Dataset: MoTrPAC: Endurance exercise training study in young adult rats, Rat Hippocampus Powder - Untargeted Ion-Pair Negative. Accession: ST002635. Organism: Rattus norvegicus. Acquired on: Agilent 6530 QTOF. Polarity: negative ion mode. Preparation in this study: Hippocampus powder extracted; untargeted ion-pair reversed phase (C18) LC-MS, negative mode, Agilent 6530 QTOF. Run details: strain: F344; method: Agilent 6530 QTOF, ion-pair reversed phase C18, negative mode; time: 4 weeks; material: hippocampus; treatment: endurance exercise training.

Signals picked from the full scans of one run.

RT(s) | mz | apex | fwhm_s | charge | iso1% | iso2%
515 | 1074.660 | 1.2e3 | 10 | - | - | -
515 | 63.346 | 1.2e3 | 7 | - | - | -
515 | 56.245 | 1.2e3 | 8 | - | - | -
515 | 953.143 | 1.0e3 | 11 | - | - | -
515 | 889.633 | 1.0e3 | 7 | - | - | -
515 | 65.071 | 9.1e2 | 8 | - | - | -
516 | 444.028 | 4.2e3 | 11 | - | - | -
516 | 813.073 | 3.8e3 | 13 | 1 | 36 | -
516 | 709.116 | 3.7e3 | 9 | - | - | -
516 | 899.624 | 3.0e3 | 7 | - | - | -
516 | 819.084 | 2.2e3 | 10 | - | - | -
516 | 1084.645 | 2.2e3 | 6 | - | - | -
516 | 797.104 | 2.1e3 | 12 | - | - | -
516 | 432.035 | 1.9e3 | 14 | - | - | -
516 | 1118.084 | 1.8e3 | 6 | - | - | -
516 | 65.234 | 1.4e3 | 8 | - | - | -
516 | 1057.183 | 1.4e3 | 10 | - | - | -
516 | 67.033 | 1.2e3 | 7 | - | - | -
517 | 1100.118 | 3.8e3 | 8 | 1 | 55 | 37
517 | 1163.105 | 3.2e3 | 7 | 1 | 51 | -
517 | 1182.122 | 2.9e3 | 8 | 1 | 38 | -
517 | 526.028 | 2.8e3 | 15 | 1 | 28 | -
517 | 794.060 | 2.6e3 | 14 | 1 | 42 | -
517 | 504.045 | 2.4e3 | 14 | - | - | -
517 | 368.038 | 2.2e3 | 12 | - | - | -
517 | 815.027 | 1.7e3 | 8 | - | - | -
517 | 942.115 | 1.6e3 | 4 | - | - | -
517 | 586.049 | 1.4e3 | 9 | - | - | -
517 | 529.002 | 1.4e3 | 9 | - | - | -
517 | 453.014 | 1.2e3 | 12 | - | - | -
517 | 926.332 | 9.7e2 | 13 | - | - | -
518 | 546.064 | 4.1e3 | 6 | - | - | -
518 | 532.044 | 2.7e3 | 12 | - | - | -
518 | 1106.127 | 2.5e3 | 11 | - | - | -
518 | 1011.310 | 2.3e3 | 11 | 1 | 53 | -
518 | 816.046 | 2.2e3 | 9 | 1 | 43 | -
518 | 1185.095 | 2.1e3 | 6 | 1 | 59 | -
518 | 535.018 | 2.1e3 | 10 | - | - | -
518 | 822.059 | 1.5e3 | 8 | - | - | -
518 | 611.006 | 1.3e3 | 7 | - | - | -
518 | 1191.104 | 1.1e3 | 4 | 1 | 73 | -
518 | 451.043 | 9.3e2 | 9 | - | - | -
519 | 885.056 | 3.3e3 | 9 | 1 | 34 | -
519 | 516.012 | 2.7e3 | 9 | - | - | -
519 | 513.037 | 2.6e3 | 11 | - | - | -
519 | 608.031 | 2.2e3 | 5 | - | - | -
519 | 835.058 | 2.1e3 | 8 | - | - | -
519 | 915.107 | 1.9e3 | 4 | - | - | -
519 | 614.046 | 1.6e3 | 5 | - | - | -
519 | 879.039 | 1.1e3 | 9 | - | - | -
519 | 617.021 | 1.0e3 | 9 | - | - | -
519 | 937.093 | 9.1e2 | 4 | - | - | -
520 | 984.997 | 1.2e3 | 34 | 1 | 65 | -
521 | 970.034 | 2.1e3 | 9 | - | - | -
522 | 683.080 | 9.0e2 | 12 | - | - | -
523 | 705.062 | 1.2e3 | 7 | - | - | -
524 | 61.989 | 3.0e3 | 26 | - | - | -
524 | 306.077 | 1.9e3 | 8 | - | - | -
524 | 59.014 | 1.3e3 | 9 | - | - | -
524 | 600.989 | 1.2e3 | 16 | - | - | -
525 | 875.204 | 8.9e2 | 8 | - | - | -
526 | 506.157 | 2.9e3 | 7 | 1 | 25 | -
534 | 463.010 | 1.2e3 | 10 | - | - | -
534 | 685.965 | 1.1e3 | 6 | - | - | -
537 | 1051.947 | 9.5e2 | 24 | - | - | -
538 | 528.139 | 1.5e3 | 4 | - | - | -
538 | 130.945 | 1.3e3 | 24 | - | - | -
539 | 1002.170 | 4.2e3 | 3 | - | - | -
539 | 962.180 | 3.9e3 | 4 | - | - | -
539 | 677.090 | 2.1e3 | 4 | - | - | -
539 | 753.084 | 1.4e3 | 4 | - | - | -
539 | 328.045 | 1.2e3 | 3 | - | - | -
540 | 844.358 | 2.5e3 | 10 | 1 | 48 | 32
540 | 1118.309 | 1.6e3 | 4 | 1 | 59 | -
540 | 1092.748 | 1.1e3 | 7 | - | - | -
540 | 802.311 | 9.2e2 | 10 | - | - | -
541 | 1091.253 | 1.5e3 | 7 | 1 | 50 | -
541 | 974.203 | 1.2e3 | 14 | - | - | -
541 | 651.094 | 1.2e3 | 12 | - | - | -
541 | 929.212 | 1.1e3 | 6 | - | - | -
542 | 482.104 | 1.1e3 | 6 | - | - | -
543 | 667.065 | 2.6e3 | 12 | 1 | 36 | 56
543 | 928.211 | 9.6e2 | 10 | 2 | 76 | -
544 | 1090.753 | 1.4e3 | 9 | - | - | -
544 | 917.720 | 1.3e3 | 8 | - | - | -
545 | 948.170 | 1.4e3 | 10 | - | - | -
545 | 982.015 | 1.1e3 | 7 | - | - | -
546 | 773.197 | 3.4e3 | 6 | 1 | 25 | -
546 | 261.074 | 2.3e3 | 9 | - | - | -
546 | 636.128 | 2.2e3 | 11 | - | - | -
546 | 247.059 | 1.9e3 | 7 | - | - | -
546 | 731.102 | 1.3e3 | 8 | - | - | -
546 | 275.088 | 1.0e3 | 9 | - | - | -
546 | 303.121 | 9.6e2 | 5 | - | - | -
547 | 1007.241 | 2.8e3 | 6 | 1 | 41 | 29
547 | 1166.274 | 2.0e3 | 5 | 1 | 41 | -
547 | 671.080 | 1.6e3 | 4 | - | - | -
547 | 661.129 | 1.6e3 | 6 | - | - | -
547 | 740.086 | 1.5e3 | 7 | - | - | -
547 | 895.204 | 1.1e3 | 6 | - | - | -
